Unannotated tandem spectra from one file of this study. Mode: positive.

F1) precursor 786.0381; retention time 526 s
184.0735 100

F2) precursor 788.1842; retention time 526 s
184.0734 100
185.0769 16

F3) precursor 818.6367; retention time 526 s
184.0735 100
677.5509 38
633.5727 19
760.5826 12
95.0857 6

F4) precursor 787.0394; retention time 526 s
184.0734 100

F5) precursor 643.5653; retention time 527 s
355.3200 100
81.0702 38
643.5677 34
497.3932 31
334.9613 27
150.0023 26
85.8783 24

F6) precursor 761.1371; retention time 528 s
184.0735 100
185.0770 5

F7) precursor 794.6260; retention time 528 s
184.0736 100
653.5508 25

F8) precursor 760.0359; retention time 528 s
184.0735 100

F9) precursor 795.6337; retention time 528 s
184.0734 100
654.5533 27
185.0770 13

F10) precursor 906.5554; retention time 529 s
808.5846 100
625.5167 84
749.5117 74
146.9819 51
603.5300 34
86.0963 14
74.0337 11
855.4545 10
616.3594 9
233.2516 9
155.9663 8
538.6334 8
81.8997 8
96.9699 8

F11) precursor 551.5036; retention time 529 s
551.5058 100
467.1280 30
508.8992 23
85.1011 21
425.8277 20
52.0685 20
242.0149 20
104.1067 20

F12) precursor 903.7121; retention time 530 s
184.0733 100
783.5697 11
786.5929 9
423.3271 6
309.0411 5
620.3931 5
172.0566 5
68.9322 4

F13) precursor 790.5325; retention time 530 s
184.0735 100
605.5508 76
185.0770 43
186.0780 36
649.5166 17
164.0085 13
187.0811 8
341.3049 6
95.0857 4

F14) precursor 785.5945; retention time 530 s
184.0735 100

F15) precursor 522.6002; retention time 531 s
522.5980 100
265.2745 3
456.0257 2
218.1464 2
77.0857 1

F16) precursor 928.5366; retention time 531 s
808.5811 100
625.5189 72
749.5029 38
146.9821 34
86.0967 14
510.5514 11
751.9517 10
280.7075 8
191.7807 8
255.9963 7
164.0736 7
134.8464 7
108.0963 7

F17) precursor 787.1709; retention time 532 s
184.0735 100
185.0771 5

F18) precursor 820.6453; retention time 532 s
184.0735 100

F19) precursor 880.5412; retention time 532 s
782.5638 100
599.4973 45
146.9818 35
723.4900 31
766.8940 23
679.1624 21
770.0968 20
253.9895 17

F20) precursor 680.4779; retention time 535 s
607.3880 100
551.3267 99
663.4478 59
495.2650 29
340.2820 17
315.3647 17
573.2469 17
157.0904 17
336.0057 16
155.0040 16
246.9196 15
357.2218 14
54.0697 11

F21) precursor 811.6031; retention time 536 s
184.0735 100

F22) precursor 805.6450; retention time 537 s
577.5192 100
88.1124 18
766.6981 9
620.5738 9
584.1906 8
635.6453 8
197.9821 7
87.8662 7

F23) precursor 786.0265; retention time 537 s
184.0735 100

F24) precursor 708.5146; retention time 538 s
607.3925 100
551.3340 95
663.4517 78
495.2656 28
695.2527 15
207.1519 15
371.2465 14
206.2483 14

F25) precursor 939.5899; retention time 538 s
283.0191 100
309.3589 7
106.9268 6
247.8852 6
159.0875 5

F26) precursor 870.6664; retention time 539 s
184.0736 100
812.6134 6
352.8660 5
263.1822 4
570.1243 4
87.8806 4

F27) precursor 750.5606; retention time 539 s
88.1122 100
184.0736 7

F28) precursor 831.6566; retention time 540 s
603.5354 100
88.1122 15
642.4668 8
774.4074 8
524.0720 8
603.3289 8
340.6678 8

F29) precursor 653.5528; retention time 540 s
653.5485 100
95.0857 42
67.0545 36
367.3208 31
544.9510 31
582.8826 29
546.6809 28
129.0372 24

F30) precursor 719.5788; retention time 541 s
184.0736 100
578.5231 28
185.0771 14

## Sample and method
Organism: Homo sapiens
Mass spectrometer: Thermo Q Exactive Orbitrap
Sample: material: LNCaP AI cells; strain: LNCaP AI; method: positive polarity, reversed-phase C18; extract: butanol-methanol (1:1); chromatography: Reversed phase; Acquity CSH C18 (100 x 2.1mm, 1.7um)
Title: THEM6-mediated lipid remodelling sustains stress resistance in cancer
